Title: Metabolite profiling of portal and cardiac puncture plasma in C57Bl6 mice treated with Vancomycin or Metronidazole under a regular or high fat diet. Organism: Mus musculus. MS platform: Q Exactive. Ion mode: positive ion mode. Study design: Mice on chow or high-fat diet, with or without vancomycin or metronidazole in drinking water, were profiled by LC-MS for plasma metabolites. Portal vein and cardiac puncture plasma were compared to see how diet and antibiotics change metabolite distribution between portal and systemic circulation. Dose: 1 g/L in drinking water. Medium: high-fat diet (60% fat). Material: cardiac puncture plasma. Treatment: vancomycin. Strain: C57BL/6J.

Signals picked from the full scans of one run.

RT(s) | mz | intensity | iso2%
114 | 431.224 | 3.9e5 | -
114 | 403.147 | 3.2e5 | -
114 | 419.224 | 3.1e5 | -
114 | 229.106 | 3.0e5 | -
114 | 631.271 | 2.8e5 | -
114 | 118.086 | 2.7e5 | -
114 | 399.198 | 1.9e5 | -
115 | 313.160 | 1.1e6 | -
115 | 127.111 | 5.1e5 | -
115 | 303.178 | 3.7e5 | -
115 | 473.271 | 3.0e5 | -
115 | 647.153 | 2.6e5 | -
115 | 223.168 | 1.7e5 | -
115 | 95.085 | 1.7e6 | -
115 | 414.171 | 1.7e6 | -
115 | 105.069 | 1.1e6 | -
115 | 237.147 | 1.1e6 | -
115 | 81.069 | 9.7e5 | -
115 | 177.090 | 8.1e5 | -
115 | 118.064 | 7.8e5 | -
115 | 133.064 | 6.1e5 | -
115 | 211.095 | 5.9e5 | -
115 | 359.204 | 5.1e5 | -
115 | 210.111 | 4.7e5 | -
115 | 258.168 | 4.2e5 | -
115 | 97.064 | 4.0e5 | -
115 | 79.054 | 3.9e5 | -
115 | 346.165 | 3.7e5 | -
115 | 371.121 | 3.5e5 | -
115 | 274.164 | 3.3e5 | -
115 | 387.234 | 3.0e5 | -
115 | 448.230 | 2.6e5 | -
115 | 155.069 | 2.2e6 | -
115 | 432.182 | 1.4e6 | -
115 | 137.059 | 1.3e6 | -
115 | 125.059 | 8.3e5 | -
115 | 257.137 | 8.1e5 | -
115 | 422.381 | 7.0e5 | -
115 | 166.085 | 5.8e5 | -
115 | 127.075 | 5.7e5 | -
115 | 336.323 | 5.1e5 | -
115 | 233.173 | 4.4e5 | -
115 | 156.039 | 3.4e5 | -
115 | 297.204 | 3.3e5 | -
115 | 436.396 | 3.1e5 | -
115 | 373.219 | 2.7e5 | -
115 | 391.339 | 2.1e5 | -
115 | 330.261 | 1.9e5 | -
115 | 277.162 | 2.8e6 | -
115 | 173.080 | 2.7e6 | -
115 | 195.101 | 1.2e6 | -
115 | 248.148 | 1.2e6 | -
115 | 283.188 | 1.1e6 | -
115 | 294.189 | 1.0e6 | -
115 | 394.350 | 9.8e5 | -
115 | 209.116 | 9.1e5 | -
115 | 253.142 | 8.6e5 | -
115 | 408.365 | 8.5e5 | -
115 | 306.189 | 5.3e5 | -
115 | 247.189 | 5.2e5 | -
115 | 258.205 | 5.0e5 | -
115 | 345.188 | 3.2e5 | -
115 | 377.323 | 3.1e5 | -
115 | 613.260 | 2.4e5 | -
115 | 229.178 | 2.3e5 | -
115 | 129.090 | 2.2e5 | -
115 | 313.116 | 2.1e5 | -
115 | 183.137 | 2.1e5 | -
115 | 200.091 | 2.0e5 | -
115 | 178.085 | 2.0e5 | -
115 | 331.172 | 1.8e5 | -
116 | 498.285 | 2.8e6 | -
116 | 402.085 | 2.7e6 | -
116 | 615.427 | 2.4e6 | -
116 | 253.118 | 1.9e6 | -
116 | 289.162 | 1.8e6 | -
116 | 234.132 | 1.4e6 | -
116 | 389.151 | 1.4e6 | 26
116 | 183.101 | 1.3e6 | -
116 | 139.075 | 1.1e6 | -
116 | 269.173 | 1.1e6 | -
116 | 700.565 | 1.1e6 | -
116 | 424.360 | 8.9e5 | -
116 | 167.106 | 7.7e5 | -
116 | 559.170 | 7.3e5 | -
116 | 280.173 | 7.1e5 | -
116 | 256.225 | 6.8e5 | -
116 | 347.157 | 5.3e5 | -
116 | 738.528 | 5.2e5 | -
116 | 345.142 | 4.8e5 | -
116 | 458.344 | 4.7e5 | -
116 | 673.280 | 3.6e5 | -
116 | 377.168 | 3.4e5 | -
116 | 300.287 | 3.4e5 | -
116 | 335.219 | 3.4e5 | -
116 | 197.152 | 3.3e5 | -
116 | 154.085 | 3.3e5 | -
116 | 783.584 | 3.2e5 | -
116 | 344.094 | 3.1e5 | -
116 | 466.407 | 3.1e5 | -
116 | 359.121 | 3.1e5 | -
116 | 205.106 | 3.0e5 | -
116 | 285.130 | 2.9e5 | -
116 | 511.346 | 2.9e5 | -
116 | 149.095 | 2.9e5 | -
116 | 299.145 | 2.7e5 | -
116 | 540.231 | 2.7e5 | -
116 | 472.225 | 2.6e5 | -
116 | 159.989 | 1.9e5 | -
116 | 235.152 | 1.8e5 | -
116 | 333.142 | 2.3e6 | -
116 | 243.121 | 1.9e6 | -
116 | 76.272 | 1.7e6 | -
116 | 153.090 | 1.6e6 | -
116 | 263.147 | 1.5e6 | -
116 | 226.179 | 1.5e6 | -
116 | 380.334 | 1.4e6 | -
116 | 755.553 | 1.3e6 | -
116 | 668.453 | 1.1e6 | -
116 | 784.658 | 1.1e6 | -
116 | 76.271 | 9.9e5 | -
116 | 361.137 | 9.1e5 | -
116 | 211.168 | 8.6e5 | -
116 | 438.376 | 8.1e5 | -
116 | 452.391 | 7.7e5 | -
116 | 167.069 | 7.6e5 | -
116 | 242.210 | 6.4e5 | -
116 | 708.445 | 6.1e5 | -
116 | 468.386 | 5.4e5 | -
116 | 76.384 | 5.3e5 | -
116 | 756.627 | 4.7e5 | -
116 | 462.265 | 4.6e5 | -
116 | 191.106 | 4.4e5 | -
116 | 782.643 | 4.2e5 | -
116 | 496.418 | 4.2e5 | -
116 | 363.308 | 3.7e5 | -
116 | 175.147 | 3.7e5 | -
116 | 386.140 | 3.7e5 | -
116 | 172.132 | 3.3e5 | -
116 | 109.064 | 3.1e5 | -
116 | 734.571 | 3.1e5 | -
116 | 215.163 | 3.1e5 | -
116 | 328.318 | 3.1e5 | -
116 | 716.560 | 3.0e5 | -
116 | 645.286 | 2.7e5 | -
116 | 346.146 | 2.7e5 | -
116 | 353.229 | 2.7e5 | -
116 | 358.109 | 2.7e5 | -
116 | 167.046 | 2.6e5 | -
116 | 76.382 | 2.6e5 | -
116 | 540.444 | 2.6e5 | -
116 | 190.143 | 2.4e5 | -
116 | 132.101 | 2.3e5 | -
116 | 102.709 | 2.1e5 | -
116 | 390.135 | 2.0e5 | -
116 | 199.036 | 2.0e5 | -
116 | 293.193 | 1.9e5 | -
116 | 121.100 | 1.8e5 | -
116 | 244.189 | 1.9e6 | -
116 | 222.051 | 1.1e6 | -
116 | 163.132 | 9.1e5 | -
116 | 342.064 | 8.2e5 | -
116 | 482.402 | 5.9e5 | -
116 | 370.059 | 5.8e5 | -
116 | 193.158 | 5.6e5 | -
116 | 302.230 | 4.5e5 | -
116 | 212.091 | 4.3e5 | -
116 | 200.163 | 4.2e5 | -
116 | 172.169 | 3.9e5 | -
116 | 287.194 | 3.9e5 | -
116 | 526.428 | 3.7e5 | -
116 | 394.219 | 2.7e5 | -
116 | 508.204 | 2.5e5 | -
116 | 502.371 | 2.4e5 | -
116 | 183.077 | 2.4e5 | -
116 | 344.130 | 2.2e5 | -
116 | 417.182 | 2.0e5 | -
116 | 338.251 | 1.9e5 | -
116 | 278.158 | 1.8e5 | -
116 | 246.058 | 1.3e6 | -
116 | 258.058 | 9.3e5 | -
116 | 347.219 | 9.3e5 | -
116 | 251.162 | 5.6e5 | -
116 | 232.042 | 5.3e5 | -
116 | 288.215 | 4.5e5 | -
116 | 326.303 | 3.7e5 | -
116 | 216.158 | 3.4e5 | -
116 | 274.199 | 2.8e5 | -
116 | 212.163 | 2.7e5 | -
116 | 256.189 | 2.4e5 | -
116 | 219.157 | 2.2e5 | -
116 | 200.200 | 2.1e5 | -
116 | 363.152 | 1.8e5 | -
117 | 71.085 | 7.5e5 | -
117 | 152.070 | 3.1e5 | -
117 | 99.512 | 2.5e5 | -
117 | 265.080 | 2.5e5 | -
117 | 242.173 | 2.2e5 | -
117 | 145.169 | 2.2e5 | -
117 | 351.214 | 2.0e5 | -
117 | 230.046 | 1.8e5 | -
117 | 158.026 | 1.3e6 | -
117 | 173.116 | 6.9e5 | -
117 | 132.530 | 5.0e5 | -
117 | 216.194 | 2.9e5 | -
117 | 247.053 | 2.2e5 | -
117 | 229.132 | 1.8e5 | -
117 | 646.144 | 1.7e5 | -
117 | 207.158 | 1.7e6 | -
117 | 131.533 | 1.5e6 | -
117 | 111.020 | 1.0e6 | -
117 | 112.017 | 4.2e5 | -
117 | 269.184 | 4.1e5 | -
117 | 683.127 | 4.0e5 | -
117 | 261.131 | 3.5e5 | -
117 | 131.106 | 2.5e5 | -
118 | 682.121 | 5.2e5 | -
118 | 105.090 | 3.2e5 | -
118 | 174.956 | 2.9e5 | -
118 | 684.117 | 1.9e5 | -
118 | 286.210 | 6.4e5 | -
118 | 332.328 | 3.2e5 | -
118 | 133.085 | 1.9e5 | -
118 | 131.117 | 1.8e5 | -
118 | 304.297 | 4.8e5 | -
118 | 170.117 | 1.8e5 | -
118 | 262.178 | 4.0e5 | -
118 | 224.184 | 2.5e5 | -
118 | 219.021 | 2.2e5 | -
118 | 130.158 | 1.9e5 | -
119 | 79.021 | 6.6e5 | -
119 | 157.043 | 5.3e5 | -
119 | 140.106 | 4.7e5 | -
119 | 87.080 | 3.4e5 | -
119 | 244.062 | 1.0e6 | -
119 | 113.034 | 2.0e5 | -
119 | 461.855 | 2.0e5 | -
119 | 83.060 | 8.3e5 | -
119 | 463.853 | 2.5e5 | -
119 | 274.076 | 1.4e6 | -
119 | 232.068 | 5.9e5 | -
119 | 145.060 | 3.8e5 | -
119 | 182.019 | 3.5e5 | -
119 | 189.063 | 2.8e5 | -
120 | 206.065 | 4.2e5 | -
120 | 250.054 | 3.5e5 | -
120 | 89.059 | 1.8e5 | -
120 | 130.049 | 2.4e5 | -
120 | 283.173 | 3.5e5 | -
120 | 344.225 | 2.9e5 | -
120 | 389.054 | 1.9e5 | -
120 | 267.080 | 1.7e5 | -
120 | 338.047 | 1.2e6 | -
120 | 336.050 | 6.8e5 | -
120 | 342.042 | 4.2e5 | -
120 | 179.039 | 3.3e5 | -
121 | 713.060 | 1.7e6 | -
121 | 711.063 | 1.4e6 | -
121 | 715.058 | 1.2e6 | 57
121 | 444.054 | 8.8e5 | -
121 | 499.054 | 6.9e5 | -
121 | 709.066 | 6.8e5 | -
121 | 300.199 | 6.3e5 | -
121 | 497.057 | 5.8e5 | -
121 | 174.050 | 5.6e5 | -
121 | 448.048 | 5.3e5 | -
121 | 285.045 | 4.9e5 | -
121 | 393.048 | 3.6e5 | -
121 | 391.050 | 3.2e5 | -
121 | 442.057 | 2.9e5 | -
121 | 503.048 | 2.8e5 | -
121 | 276.128 | 2.5e5 | -
121 | 395.044 | 2.0e5 | -
121 | 340.045 | 1.1e6 | -
121 | 446.051 | 8.0e5 | -
121 | 501.051 | 4.5e5 | -
121 | 177.042 | 4.2e5 | -
121 | 719.052 | 2.8e5 | -
121 | 450.045 | 2.2e5 | -
121 | 283.048 | 3.1e5 | -
121 | 186.980 | 2.4e5 | -
122 | 74.096 | 2.4e6 | -
122 | 232.153 | 1.1e6 | -
122 | 102.127 | 5.6e5 | -
122 | 460.266 | 3.6e5 | -
123 | 256.174 | 5.3e5 | -
123 | 184.985 | 6.9e5 | -
123 | 369.349 | 1.4e6 | -
124 | 130.060 | 5.2e5 | -
125 | 85.039 | 2.3e5 | -
125 | 226.011 | 1.8e5 | -
125 | 226.082 | 1.0e6 | -
126 | 251.183 | 1.9e5 | -
128 | 86.096 | 2.2e5 | -
131 | 250.986 | 2.5e5 | -
132 | 624.442 | 2.8e5 | -
133 | 402.085 | 2.1e5 | -
135 | 269.173 | 3.3e5 | -
135 | 225.998 | 1.4e6 | 9
135 | 289.162 | 4.7e5 | -
135 | 333.188 | 3.7e5 | -
135 | 206.101 | 2.3e5 | -
135 | 271.152 | 1.9e6 | -
136 | 306.189 | 2.0e5 | -
136 | 158.153 | 1.9e5 | -
136 | 146.979 | 3.0e5 | -
136 | 371.121 | 2.9e5 | -
136 | 373.127 | 2.1e5 | -
137 | 372.125 | 1.2e6 | -
137 | 336.235 | 1.0e6 | -
137 | 313.160 | 1.5e6 | -
137 | 201.231 | 1.9e5 | -
138 | 185.080 | 2.8e6 | -
138 | 253.118 | 3.8e5 | -
138 | 203.090 | 2.3e6 | -
138 | 220.117 | 1.7e6 | -
138 | 234.132 | 1.0e6 | -
138 | 226.106 | 3.0e5 | -
138 | 121.064 | 2.8e5 | -
138 | 113.059 | 2.6e5 | -
138 | 163.074 | 2.3e5 | -
138 | 389.151 | 2.1e5 | -
138 | 173.080 | 1.5e6 | -
138 | 380.334 | 4.1e5 | -
138 | 299.144 | 3.4e5 | -
138 | 489.206 | 3.4e5 | -
138 | 149.059 | 3.3e5 | -
138 | 373.137 | 2.7e5 | -
138 | 322.220 | 2.5e5 | -
138 | 151.075 | 2.5e6 | -
138 | 241.142 | 2.3e6 | -
138 | 277.162 | 1.3e6 | -
138 | 315.131 | 1.2e6 | -
138 | 155.069 | 1.1e6 | -
138 | 137.059 | 9.4e5 | -
138 | 159.064 | 7.9e5 | -
138 | 256.225 | 7.9e5 | -
138 | 141.054 | 3.6e5 | -
138 | 135.080 | 2.9e5 | -
138 | 127.075 | 2.7e5 | -
138 | 150.091 | 2.5e5 | -
138 | 391.147 | 2.2e5 | -
138 | 458.344 | 2.0e5 | -
138 | 344.093 | 1.8e5 | -
139 | 243.121 | 2.7e6 | -
139 | 123.080 | 2.4e6 | -
139 | 173.116 | 1.4e6 | -
139 | 141.090 | 1.1e6 | -
139 | 225.111 | 9.2e5 | -
139 | 261.131 | 5.5e5 | -
139 | 144.981 | 5.4e5 | -
139 | 87.080 | 4.8e5 | -
139 | 105.090 | 4.1e5 | -
139 | 172.169 | 2.9e5 | -
139 | 181.085 | 2.8e5 | -
139 | 278.158 | 2.4e5 | -
139 | 205.106 | 2.3e5 | -
139 | 105.069 | 2.2e5 | -
139 | 326.303 | 2.1e5 | -
139 | 154.085 | 1.9e5 | -
139 | 211.168 | 1.6e6 | -
139 | 193.158 | 1.1e6 | -
139 | 155.106 | 1.0e6 | -
139 | 273.252 | 9.1e5 | -
139 | 242.210 | 7.6e5 | -
139 | 175.147 | 6.8e5 | -
139 | 197.153 | 5.1e5 | -
139 | 137.095 | 4.6e5 | -
139 | 95.085 | 4.4e5 | -
139 | 179.142 | 3.5e5 | -
139 | 258.204 | 3.1e5 | -
139 | 300.287 | 2.9e5 | -
139 | 265.080 | 2.8e5 | -
139 | 250.176 | 2.7e5 | -
139 | 345.142 | 2.6e5 | -
139 | 81.069 | 2.5e5 | -
139 | 328.318 | 2.5e5 | -
139 | 191.127 | 2.5e5 | -
139 | 109.101 | 2.5e5 | -
139 | 272.073 | 2.2e5 | -
139 | 152.070 | 2.1e5 | -
139 | 116.106 | 2.1e5 | -
139 | 240.194 | 1.7e5 | -
139 | 153.090 | 1.3e6 | -
139 | 559.170 | 6.7e5 | -
139 | 377.168 | 3.9e5 | -
139 | 167.106 | 3.8e5 | -
139 | 645.287 | 2.4e5 | -
139 | 73.064 | 2.4e5 | -
139 | 190.143 | 2.4e5 | -
139 | 161.131 | 2.1e5 | -
140 | 285.129 | 1.3e6 | -
140 | 248.147 | 1.1e6 | -
140 | 246.058 | 1.0e6 | -
140 | 308.204 | 7.9e5 | -
140 | 452.391 | 5.8e5 | -
140 | 211.132 | 5.3e5 | -
140 | 166.085 | 5.2e5 | -
140 | 131.106 | 4.5e5 | -
140 | 346.145 | 4.5e5 | -
